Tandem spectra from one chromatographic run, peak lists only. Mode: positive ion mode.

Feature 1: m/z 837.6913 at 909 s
- large [20-100%]: 837.696, 784.692
- small [0-20%]: 783.689, 785.691, 786.690, 787.696, 158.966, 179.003, 200.955, 784.811

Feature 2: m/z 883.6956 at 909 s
- large [20-100%]: 883.702, 881.703
- small [0-20%]: 783.687, 519.388, 773.672, 158.967, 435.293, 772.673, 771.675, 216.943, 410.896, 478.881, 200.953, 277.142, 193.055, 880.698

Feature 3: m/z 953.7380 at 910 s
- large [20-100%]: 953.744
- small [0-20%]: 297.296, 179.002, 315.307, 311.312, 529.426, 193.054, 200.954, 277.147, 697.610, 381.390, 698.617, 601.485, 263.093, 279.143, 298.299, 158.965, 371.316, 949.818, 194.997, 951.730, 329.326, 312.311

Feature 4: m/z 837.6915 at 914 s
- large [20-100%]: 837.696, 784.691
- small [0-20%]: 783.687, 785.692, 786.693, 787.695, 200.952, 179.002, 531.406, 226.952, 497.121

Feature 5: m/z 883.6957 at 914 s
- large [20-100%]: 883.702, 881.705
- small [0-20%]: 771.669, 783.688, 772.675, 529.425, 519.387, 880.706, 773.666, 435.293, 478.883, 179.002, 200.952, 520.386, 183.015

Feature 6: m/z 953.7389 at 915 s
- large [20-100%]: 953.744
- small [0-20%]: 297.296, 311.312, 179.002, 226.952, 529.426, 530.428, 329.324, 277.147, 193.056, 278.151, 951.868, 431.284, 519.316, 315.307

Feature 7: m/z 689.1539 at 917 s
- large [20-100%]: 689.157, 341.017
- small [0-20%]: 342.018, 343.014, 355.069, 266.999, 356.072, 221.085, 431.087, 281.050, 216.942, 207.034, 223.082, 429.086, 430.088, 147.071, 344.016, 359.028, 357.065, 208.036, 402.983, 222.086, 352.916, 268.000, 400.984, 209.030, 268.998, 401.984, 282.051, 387.310, 226.950, 362.025, 174.955, 283.051

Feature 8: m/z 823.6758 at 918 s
- large [20-100%]: 823.680
- small [0-20%]: 771.669, 770.672, 200.954, 769.673, 179.002, 352.913, 226.954, 267.103, 216.941

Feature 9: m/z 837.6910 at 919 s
- large [20-100%]: 837.696
- small [0-20%]: 784.692, 783.688, 785.691, 786.694, 787.691, 179.003, 226.953, 200.954, 783.908

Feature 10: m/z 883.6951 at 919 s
- large [20-100%]: 883.701, 881.704
- small [0-20%]: 880.708, 783.686, 226.952, 200.953, 772.677, 771.670, 881.841, 158.968

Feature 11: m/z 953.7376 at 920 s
- large [20-100%]: 953.744
- small [0-20%]: 200.953, 179.003, 277.147, 297.297, 529.429, 311.313, 315.307, 226.954, 267.033, 298.300, 381.394, 445.332, 431.284, 193.056, 268.035, 194.997, 697.611, 530.435, 614.856, 698.621, 446.334, 699.627, 951.831

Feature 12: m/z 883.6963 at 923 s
- large [20-100%]: 883.701, 881.704
- small [0-20%]: 783.682, 772.671, 226.951, 342.903, 200.952, 158.966, 267.105, 771.677

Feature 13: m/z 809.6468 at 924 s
- large [20-100%]: 698.616, 770.678, 193.055, 697.612, 445.334, 194.056, 179.001, 200.953, 769.673, 446.336, 772.669, 462.330

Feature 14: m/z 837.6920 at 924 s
- large [20-100%]: 837.696, 784.690, 783.688
- small [0-20%]: 785.690, 786.691, 787.692, 179.003, 180.003, 788.688, 226.954, 181.002

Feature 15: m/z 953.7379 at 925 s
- large [20-100%]: 953.743
- small [0-20%]: 297.297, 311.312, 179.002, 226.953, 298.302, 200.953, 193.055, 315.306, 263.095, 529.429, 546.865, 505.305, 329.325, 316.308, 381.390, 530.430, 194.054, 883.705, 604.484, 949.817, 950.828, 277.144, 951.723, 446.334, 589.393

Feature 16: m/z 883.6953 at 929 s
- large [20-100%]: 883.700, 881.703
- small [0-20%]: 519.385, 783.687, 771.675, 158.966, 267.107, 226.953, 520.386, 881.875, 880.702, 521.390

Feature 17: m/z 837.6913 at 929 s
- large [20-100%]: 837.696, 784.691
- small [0-20%]: 783.688, 785.691, 786.688, 179.002, 787.689, 784.813, 226.953, 531.409

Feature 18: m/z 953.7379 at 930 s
- large [20-100%]: 953.743
- small [0-20%]: 297.298, 311.311, 226.952, 200.953, 179.002, 298.299, 315.305, 277.145, 530.430, 193.054, 529.423, 548.445, 697.607, 158.967, 445.332, 601.486, 312.315, 547.437, 447.333, 951.714, 950.743, 293.145, 699.611, 267.107, 193.019

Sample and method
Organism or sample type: Streptomyces
Acquired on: Bruker maXis ESI Quadrupole TOF
Preparation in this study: Strains grown on YPM agar up to 14 days; agar cores extracted with MeOH, SPE (Evolute ABN), C18 UPLC with water/MeOH 0.1% formic acid gradient, Bruker maXis Q-TOF positive ESI, m/z 150-1550.
Study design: Extracts of many Streptomyces strains, mostly insect-associated, were profiled by untargeted LC-MS metabolomics to compare chemical diversity. Each run is a different strain grown on agar, so the design is a strain survey without defined replicate groups.
Material: agar culture extract
Medium: YPM agar
Extract: methanol, solid phase extraction
MassIVE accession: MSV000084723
